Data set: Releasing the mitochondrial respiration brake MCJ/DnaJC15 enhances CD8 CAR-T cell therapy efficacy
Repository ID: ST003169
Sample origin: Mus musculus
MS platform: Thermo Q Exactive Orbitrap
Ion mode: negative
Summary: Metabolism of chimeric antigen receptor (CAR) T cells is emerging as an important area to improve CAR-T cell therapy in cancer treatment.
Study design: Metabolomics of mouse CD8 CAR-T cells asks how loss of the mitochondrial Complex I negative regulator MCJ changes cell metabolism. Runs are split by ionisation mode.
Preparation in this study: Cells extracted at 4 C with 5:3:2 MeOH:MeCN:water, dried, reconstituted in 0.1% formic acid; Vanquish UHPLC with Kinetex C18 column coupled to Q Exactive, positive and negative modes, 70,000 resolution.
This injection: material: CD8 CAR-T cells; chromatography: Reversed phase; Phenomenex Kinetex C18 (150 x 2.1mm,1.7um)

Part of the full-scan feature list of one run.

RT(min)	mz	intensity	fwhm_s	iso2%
3.14	112.986	6.9e5	2	-
3.16	116.929	5.1e7	2	-
3.16	117.929	5.8e6	2	-
3.16	114.934	2.6e6	2	-
3.18	417.341	1.3e6	6	-
3.18	511.473	8.6e5	3	6
3.19	116.929	5.3e7	3	-
3.19	255.233	4.9e7	4	1
3.19	365.265	1.6e7	83	36
3.19	585.528	9.5e6	4	7
3.19	509.362	7.8e6	77	-
3.19	117.929	5.9e6	2	-
3.19	114.934	2.8e6	4	-
3.19	136.892	1.9e6	5	-
3.19	729.626	8.9e5	5	-
3.19	145.963	1.7e6	5	-
3.20	135.895	6.5e5	12	-
3.21	512.362	9.8e5	74	-
3.21	281.249	2.2e6	4	-
3.22	116.929	5.2e7	3	-
3.24	114.934	2.4e6	2	-
3.26	145.963	1.7e6	2	-
3.28	116.929	4.7e7	4	-
3.28	136.892	1.5e6	4	-
3.28	216.854	1.1e6	16	-
3.29	116.929	4.7e7	1	-
3.29	134.895	4.0e6	2	-
3.29	114.934	2.5e6	3	-
3.29	221.121	8.6e5	15	-
3.32	511.359	3.1e6	75	-
3.33	145.963	1.5e6	1	-
3.34	116.929	4.8e7	2	-
3.34	117.929	5.8e6	3	-
3.34	114.934	2.5e6	4	-
3.34	145.963	1.7e6	7	-
3.34	221.121	8.3e5	2	-
3.35	136.892	1.5e6	3	-
3.41	221.121	8.8e5	5	-
3.41	114.934	2.5e6	2	-
3.41	136.892	1.6e6	3	-
3.41	71.014	1.1e6	3	-
3.43	116.929	4.9e7	1	-
3.44	71.014	1.0e6	1	-
3.44	134.895	4.3e6	1	-
3.44	136.892	1.5e6	1	-
3.45	117.929	5.5e6	4	-
3.46	114.934	2.4e6	4	-
3.47	145.963	1.7e6	2	-
3.48	216.854	1.5e6	15	-
3.49	136.892	1.8e6	6	-
3.49	71.014	1.1e6	13	-
3.53	116.929	4.9e7	5	-
3.53	114.934	2.4e6	1	-
3.53	221.121	9.7e5	7	-
3.56	117.929	5.5e6	2	-
3.56	136.892	1.7e6	2	-
3.57	216.854	1.3e6	6	-
3.58	116.929	4.8e7	2	-
3.58	134.895	5.6e6	14	-
3.58	158.939	4.6e6	49	-
3.59	145.963	1.9e6	6	-
3.61	343.171	1.5e6	27	-
3.61	118.927	1.4e6	4	-
3.61	114.934	2.4e6	6	-
3.61	136.892	1.4e6	5	-
3.62	145.963	1.8e6	20	-
3.64	221.121	1.4e6	6	-
3.65	116.929	4.5e7	3	-
3.66	341.174	3.8e6	29	-
3.66	510.365	2.5e6	75	-
3.67	116.929	4.5e7	6	-
3.68	117.929	5.1e6	5	-
3.68	118.927	1.3e6	5	-
3.68	136.892	9.3e5	1	-
3.69	71.014	1.0e6	5	-
3.70	114.934	2.2e6	1	-
3.71	221.121	1.9e6	6	5
3.72	533.406	4.6e6	9	-
3.72	365.219	2.7e6	8	-
3.72	305.197	2.2e6	8	6
3.72	114.934	2.0e6	2	-
3.73	375.294	1.6e7	4	3
3.73	519.391	2.6e6	4	-
3.73	283.264	1.3e6	7	-
3.74	747.519	7.3e5	4	17
3.75	88.004	1.8e6	1	-
3.75	128.035	1.7e6	1	-
3.75	885.550	1.5e6	3	19
3.75	834.529	3.3e6	2	16
3.75	810.529	1.4e6	2	14
3.75	786.529	1.1e6	2	18
3.76	165.019	3.7e6	2	-
3.76	351.203	1.9e6	4	6
3.76	816.576	9.1e5	3	-
3.77	65.015	7.8e5	6	-
3.78	141.017	5.1e6	1	1
3.78	127.001	1.9e6	2	-
3.78	89.024	1.6e6	2	-
3.81	96.960	1.3e6	3	-
3.81	136.892	1.2e6	2	-
3.82	134.895	3.8e6	4	-
3.82	315.254	2.1e6	1	-
3.83	191.020	1.4e6	2	-
3.83	239.078	7.3e5	21	-
3.84	96.970	2.0e6	1	-
3.85	608.357	1.2e6	3	6
3.85	426.022	7.1e5	10	-
3.85	191.020	1.7e6	4	-
3.86	96.970	3.4e6	1	-
3.86	505.989	1.3e6	10	-
3.86	276.875	6.8e5	4	-
3.88	196.895	3.2e6	2	-
3.89	78.959	9.7e5	4	-
3.89	96.960	7.0e5	2	-
3.90	96.970	4.6e6	1	-
3.90	196.895	3.4e6	1	-
3.91	283.264	4.5e6	8	2
3.91	96.970	4.5e6	2	-
3.92	116.929	3.5e6	5	-
3.93	96.970	4.5e6	3	-
3.94	116.929	3.7e6	1	-
3.95	216.854	9.5e5	5	-
3.98	96.970	3.4e6	3	-
3.98	179.014	1.7e6	18	-
3.98	145.963	1.5e6	5	-
3.99	116.929	4.0e6	5	-
3.99	194.906	2.1e6	26	-
3.99	294.831	1.0e6	8	6
4.00	216.854	1.3e6	3	-
4.01	116.929	4.1e6	4	-
4.01	216.854	1.3e6	4	-
4.03	145.963	1.3e6	2	-
4.07	116.929	4.0e6	5	-
4.07	96.970	2.2e6	2	-
4.10	96.970	1.9e6	3	-
4.14	141.017	2.3e6	1	-
4.15	127.001	1.0e6	9	-
4.16	116.929	3.2e6	3	-
4.19	96.970	1.4e6	4	-
4.23	96.970	1.2e6	2	-
4.24	116.929	2.8e6	2	-
4.27	145.963	1.3e6	3	-
4.27	116.929	2.6e6	2	-
4.32	145.963	1.4e6	3	-
4.35	145.963	1.3e6	2	-
4.36	116.929	2.5e6	4	-
4.37	145.963	1.3e6	2	-
4.38	96.970	9.4e5	1	-
4.38	116.929	2.3e6	3	-
4.40	96.970	9.4e5	2	-
4.43	145.963	1.3e6	1	-
4.43	202.079	9.9e5	12	-
4.46	96.970	8.9e5	1	-
4.46	116.929	2.1e6	5	-
4.49	145.963	1.3e6	1	-
4.50	96.970	8.3e5	3	-
4.52	145.963	1.3e6	3	-
4.53	96.970	8.0e5	2	-
4.55	116.929	1.8e6	1	-
4.55	96.970	7.6e5	5	-
4.56	141.017	9.3e5	2	-
4.56	116.929	1.8e6	10	-
4.58	145.963	1.3e6	3	-
4.59	145.963	1.3e6	1	-
4.62	145.963	1.3e6	2	-
4.63	141.017	8.3e5	1	-
4.68	145.963	1.3e6	4	-
4.72	141.017	8.7e5	2	-
4.74	145.963	1.3e6	2	-
4.77	116.929	1.6e6	8	-
4.83	145.963	1.3e6	1	-
4.87	145.963	1.3e6	4	-
4.88	116.929	1.4e6	1	-
4.89	116.929	1.4e6	1	-
4.94	145.963	1.3e6	1	-
4.96	145.963	1.3e6	1	-
